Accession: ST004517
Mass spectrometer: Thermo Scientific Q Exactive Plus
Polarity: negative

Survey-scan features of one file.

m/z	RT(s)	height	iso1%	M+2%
305.1975	864	9.4e4	12	-
390.2140	864	8.8e4	18	-
354.3015	864	8.4e4	24	-
547.3490	865	4.0e5	29	-
586.3598	865	2.1e5	33	-
298.0058	865	1.9e5	-	-
401.2334	865	1.1e5	-	-
271.2280	866	9.2e5	16	2
623.4161	866	3.3e5	37	8
353.2308	868	1.8e5	18	-
407.2438	868	1.1e5	27	-
674.3189	868	2.7e5	48	10
696.3010	868	2.1e5	41	10
718.2830	868	9.7e4	47	-
538.3204	868	8.2e4	35	-
370.2597	868	7.7e4	25	-
106.0410	869	5.9e5	-	-
326.2700	870	8.1e4	27	-
327.1268	870	6.7e5	16	-
231.9316	870	5.8e5	-	-
101.9337	870	5.4e5	5	-
116.9209	870	5.2e5	-	-
99.9258	870	4.5e5	8	4
611.2845	870	4.1e5	40	8
270.9427	870	2.9e5	10	-
346.1007	870	2.8e5	-	-
114.9340	870	1.6e5	-	-
377.2728	870	1.5e5	28	-
395.1403	870	1.3e5	25	-
132.8678	870	1.3e5	-	-
679.2721	870	1.1e5	37	-
599.5002	870	1.1e5	36	-
187.9418	870	1.1e5	-	-
527.3047	870	1.1e5	26	-
224.9371	870	9.7e4	-	-
372.1242	870	8.7e4	-	-
348.0977	870	8.3e4	-	-
572.4812	870	7.9e4	45	31
582.5102	871	3.2e5	37	9
621.5208	871	2.5e5	41	8
487.1132	871	2.2e5	31	21
473.3118	871	2.1e5	32	-
338.2700	871	1.9e5	20	-
512.3226	871	1.9e5	33	-
327.2329	871	9.7e4	30	-
101.9808	871	3.1e5	-	-
526.1240	871	1.7e5	41	-
157.0254	872	7.9e4	-	-
327.2905	873	4.4e5	21	2
409.3071	873	3.1e5	26	4
360.2676	873	1.7e5	22	30
196.0364	874	1.8e5	-	-
386.2912	874	1.6e5	-	-
106.0410	874	3.9e5	-	-
353.2003	874	3.5e5	17	6
388.2858	874	1.1e5	31	-
417.3010	875	8.3e5	32	3
502.3172	875	8.6e4	32	-
163.1126	875	2.3e5	-	-
424.2492	875	1.1e5	31	-
297.2436	875	7.7e4	19	-
251.9481	876	2.4e5	-	-
212.9372	876	8.5e4	-	-
549.2869	876	3.1e5	26	4
473.3123	876	3.0e5	30	7
588.2977	876	2.2e5	-	-
566.3156	876	1.9e5	35	-
512.3228	876	1.5e5	34	-
559.4732	876	1.4e5	45	-
497.2184	876	8.3e4	-	-
134.8947	877	1.5e5	-	-
327.2906	878	3.2e5	20	-
202.9084	878	1.7e5	-	-
354.3016	879	1.4e5	22	-
106.0410	880	9.3e5	-	-
101.9808	880	2.0e5	-	-
89.0244	880	1.9e5	-	-
298.0057	881	1.3e5	-	-
415.3217	882	1.4e5	29	-
505.2631	882	1.2e5	33	-
639.4952	882	5.3e5	-	-
585.3434	884	1.0e5	32	-
607.3851	885	3.6e5	39	9
99.9258	886	3.9e5	-	-
101.9808	886	3.0e5	-	-
640.4985	886	2.2e5	-	-
341.1425	886	1.7e5	15	-
183.9344	887	6.9e5	-	-
116.9209	887	5.2e5	-	-
471.3327	887	2.2e5	25	-
379.1582	888	4.5e5	25	-
398.1321	888	1.1e5	25	33
187.9419	888	8.1e4	-	-
421.2265	888	9.7e4	20	-
361.1667	888	7.7e4	13	-
99.9258	889	4.1e5	8	-
298.0056	890	1.2e5	-	-
473.3118	890	8.2e4	25	-
431.3164	891	1.2e5	35	-
362.2371	892	6.8e5	20	4
475.3428	892	2.9e5	34	5
379.1582	892	2.3e5	24	-
397.2264	892	1.9e5	20	-
586.5052	892	1.2e5	47	8
429.1949	892	1.0e5	31	-
365.2464	892	1.0e5	-	-
341.1424	892	8.6e4	-	-
541.3205	893	1.0e5	30	27
625.5158	893	1.6e5	33	-
354.3014	893	9.5e4	26	-
503.2141	893	9.3e4	37	16
606.2412	894	4.3e5	43	19
106.0410	894	9.6e5	-	-
375.1848	895	2.4e5	20	9
367.2642	895	8.0e4	27	-
421.1904	895	8.0e4	-	-
383.3531	896	8.8e4	-	-
116.9208	896	3.8e5	-	-
483.2790	896	9.0e4	27	-
116.9209	898	4.7e5	-	-
101.9337	899	3.1e5	-	-
461.3637	899	1.4e5	33	-
667.5630	899	1.2e5	46	12
405.1738	899	8.7e4	-	-
628.5521	900	1.2e5	38	-
402.3015	901	1.4e5	28	-
441.2529	901	9.6e4	17	-
106.0411	901	2.3e5	-	-
101.9808	904	4.1e5	-	-
298.0058	904	1.9e5	-	-
139.9446	904	1.4e5	-	-
251.9482	904	1.2e5	-	-
168.9867	905	1.5e5	5	-
106.0411	906	6.6e5	-	-
368.3170	906	1.6e5	27	-
101.9337	906	2.2e5	-	-
89.0244	906	1.5e5	4	-
84.9907	907	5.8e5	-	-
106.0410	908	4.9e5	-	-
428.3169	908	1.8e5	30	5
101.9337	909	2.4e5	-	-
445.3323	909	9.4e4	32	-
481.1572	911	1.3e5	37	15
299.2592	911	1.0e5	23	-
372.3119	912	4.2e5	24	3
146.9660	913	1.6e5	-	-
411.3229	913	1.2e5	23	-
145.0515	913	1.1e5	-	-
83.0251	913	7.9e4	-	-
362.2833	913	3.5e5	-	-
134.8947	913	2.3e5	-	-
389.3021	913	1.9e5	-	-
374.1322	913	1.0e5	25	32
99.9258	914	5.4e5	11	-
98.9392	914	3.8e5	-	-
355.3219	914	3.0e5	21	-
475.3277	914	9.7e4	25	-
114.9340	914	9.5e4	-	-
325.1844	915	8.0e5	19	5
116.9209	915	7.6e5	-	-
231.9317	915	7.4e5	-	-
106.0411	915	4.3e5	-	-
465.3044	915	4.3e5	34	4
586.5053	915	3.8e5	40	11
113.9262	915	3.4e5	-	-
339.1999	915	3.3e5	20	5
493.3359	915	3.2e5	30	3
293.1795	915	2.5e5	16	-
255.2331	915	2.3e5	16	-
117.9286	915	2.2e5	8	-
142.9290	915	2.2e5	-	-
265.1481	915	2.1e5	13	-
594.3958	915	1.7e5	43	13
187.9420	915	1.5e5	-	-
311.1689	915	1.4e5	16	5
90.0097	915	1.2e5	-	-
128.0353	915	1.2e5	7	-
477.3044	915	1.2e5	31	-
557.4577	915	1.1e5	48	-
377.2729	915	8.8e4	28	-
131.0360	915	8.7e4	-	-
101.9337	916	8.4e5	6	-
355.1583	916	7.0e5	22	2
388.2528	916	5.0e5	22	4
145.9236	916	4.9e5	11	-
481.1572	916	2.7e5	36	14
559.4734	916	1.4e5	43	8
616.5157	916	9.9e4	40	12
701.5361	916	8.5e4	48	13
699.5205	916	8.0e4	46	-
132.9235	917	1.1e5	-	-
462.3714	917	8.0e4	42	-
132.8679	917	1.0e5	-	-
84.9907	918	2.7e5	-	-
107.0363	918	1.2e5	-	-
101.9808	918	2.0e5	-	-
191.0075	918	1.4e5	7	-
90.0097	918	1.1e5	-	-
146.9659	918	1.1e5	-	-
124.0016	919	3.1e5	3	-
